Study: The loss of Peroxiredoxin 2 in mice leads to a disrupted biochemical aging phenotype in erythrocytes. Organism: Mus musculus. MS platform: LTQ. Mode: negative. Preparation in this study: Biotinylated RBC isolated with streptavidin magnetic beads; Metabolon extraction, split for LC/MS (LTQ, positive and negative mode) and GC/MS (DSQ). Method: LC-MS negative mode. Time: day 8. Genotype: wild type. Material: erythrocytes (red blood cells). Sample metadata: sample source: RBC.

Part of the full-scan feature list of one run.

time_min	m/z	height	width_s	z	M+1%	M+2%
0.69	474.7	1.5e4	4	-	-	-
0.69	630.6	1.5e4	5	-	-	-
0.69	477.7	1.5e4	4	-	-	-
0.69	724.1	1.5e4	2	-	-	-
0.69	547.6	1.4e4	3	-	-	-
0.69	546.7	1.4e4	4	-	-	-
0.69	705.4	1.4e4	4	-	-	-
0.69	473.9	1.4e4	3	-	-	-
0.69	830.6	1.4e4	2	-	-	-
0.69	530.0	1.3e4	2	-	-	-
0.69	717.1	1.3e4	3	-	-	-
0.69	636.9	1.3e4	4	-	-	-
0.69	735.2	1.3e4	4	-	-	-
0.69	682.1	1.3e4	4	-	-	-
0.70	212.8	5.4e4	3	1	21	-
0.70	426.2	4.3e4	2	-	-	-
0.70	553.5	3.4e4	3	1	44	-
0.70	122.2	2.8e4	5	-	-	-
0.70	491.6	2.6e4	4	-	-	-
0.70	468.9	2.5e4	4	-	-	-
0.70	344.0	2.3e4	4	-	-	-
0.70	693.8	2.2e4	4	1	69	-
0.70	537.8	2.1e4	4	-	-	-
0.70	707.5	2.1e4	3	-	-	-
0.70	307.0	2.1e4	4	-	-	-
0.70	720.7	2.0e4	3	-	-	-
0.70	641.1	1.9e4	5	-	-	-
0.70	330.7	1.8e4	3	-	-	-
0.70	745.6	1.8e4	2	-	-	-
0.70	755.6	1.8e4	4	1	66	-
0.70	738.0	1.6e4	2	-	-	-
0.70	596.8	1.6e4	5	-	-	-
0.70	726.8	1.6e4	3	1	57	-
0.70	749.5	1.6e4	3	-	-	-
0.70	513.9	1.6e4	4	-	-	-
0.70	805.1	1.6e4	4	-	-	-
0.70	677.3	1.6e4	3	-	-	-
0.70	562.5	1.6e4	3	-	-	-
0.70	684.5	1.6e4	3	-	-	-
0.70	657.6	1.5e4	3	-	-	-
0.70	317.7	1.5e4	3	-	-	-
0.70	722.0	1.5e4	3	-	-	-
0.70	541.3	1.4e4	3	-	-	-
0.70	522.9	1.4e4	3	-	-	-
0.70	724.9	1.4e4	3	1	66	-
0.70	413.8	1.4e4	4	-	-	-
0.70	858.7	1.4e4	3	-	-	-
0.70	659.8	1.4e4	4	-	-	-
0.70	651.0	1.3e4	5	-	-	-
0.70	764.0	1.3e4	3	-	-	-
0.71	151.0	2.1e5	5	1	6	-
0.71	232.1	1.6e5	3	1	13	-
0.71	276.1	4.8e4	2	-	-	-
0.71	252.0	4.1e4	3	-	-	-
0.71	469.7	3.8e4	4	1	43	-
0.71	231.0	3.4e4	3	-	-	-
0.71	578.5	3.1e4	3	1	36	-
0.71	760.6	2.5e4	1	-	-	-
0.71	594.8	2.2e4	3	-	-	-
0.71	385.7	2.2e4	4	-	-	-
0.71	331.8	2.0e4	4	-	-	-
0.71	536.7	2.0e4	4	-	-	-
0.71	437.6	1.9e4	4	-	-	-
0.71	758.2	1.9e4	2	-	-	-
0.71	393.7	1.8e4	2	-	-	-
0.71	701.6	1.8e4	4	1	65	-
0.71	646.4	1.8e4	3	-	-	-
0.71	313.8	1.8e4	4	-	-	-
0.71	539.7	1.7e4	3	-	-	-
0.71	665.4	1.6e4	4	-	-	-
0.71	478.8	1.6e4	4	-	-	-
0.71	639.6	1.6e4	4	-	-	-
0.71	679.2	1.5e4	4	-	-	-
0.71	641.6	1.5e4	4	-	-	-
0.71	492.9	1.4e4	5	-	-	-
0.71	628.6	1.4e4	4	-	-	-
0.71	840.8	1.4e4	3	-	-	-
0.71	429.8	1.4e4	2	-	-	-
0.71	297.9	1.3e4	4	-	-	-
0.71	186.1	1.2e6	3	1	8	3
0.71	185.2	2.5e5	3	-	-	-
0.71	270.0	1.8e5	4	1	12	7
0.71	373.0	1.0e5	3	1	20	13
0.71	269.2	6.6e4	4	-	-	-
0.71	353.8	5.0e4	4	-	-	-
0.71	395.1	4.9e4	3	-	-	-
0.71	453.7	4.5e4	3	-	-	-
0.71	291.9	4.3e4	4	-	-	-
0.71	268.0	4.0e4	4	-	-	-
0.71	222.1	3.3e4	3	-	-	-
0.71	124.2	3.3e4	6	-	-	-
0.71	494.7	3.1e4	4	1	49	-
0.71	456.8	3.1e4	5	-	-	-
0.71	410.0	2.8e4	3	-	-	-
0.71	432.9	2.7e4	3	-	-	-
0.71	475.7	2.5e4	3	-	-	-
0.71	662.7	2.3e4	4	-	-	-
0.71	167.1	2.3e4	3	-	-	-
0.71	224.1	2.3e4	3	-	-	-
0.71	391.8	2.3e4	4	-	-	-
